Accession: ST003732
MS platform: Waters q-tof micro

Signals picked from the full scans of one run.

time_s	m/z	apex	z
490	1025.794	2.4e3	-
490	903.716	2.0e3	-
490	853.732	1.9e3	-
490	985.805	1.5e3	-
490	945.790	4.2e3	-
490	1026.811	1.8e3	-
490	722.512	1.6e3	-
490	935.750	4.6e3	1
490	961.764	3.2e3	1
490	1080.949	2.0e3	1
490	842.749	1.8e3	-
490	834.794	3.2e3	-
490	102.128	2.6e3	-
491	919.775	5.3e3	1
491	971.820	1.9e3	-
491	835.787	1.7e3	-
491	708.504	1.4e3	-
491	808.775	2.7e3	1
491	1079.951	1.9e3	-
491	971.803	1.7e3	-
491	1030.879	3.1e3	1
491	936.742	1.4e3	-
491	1056.900	1.4e3	1
491	884.801	4.2e3	-
492	986.851	3.8e3	1
492	975.756	2.2e3	-
492	919.763	1.9e3	-
492	1033.886	1.5e3	1
492	858.784	2.3e3	-
492	940.833	1.2e4	-
492	951.764	3.1e3	-
492	858.793	2.4e3	-
492	926.745	2.2e3	-
493	966.849	5.6e3	-
493	1053.924	2.4e3	1
493	951.842	1.5e3	-
493	934.798	7.6e3	-
493	960.841	4.0e3	1
493	884.754	2.7e3	-
493	932.859	8.6e3	-
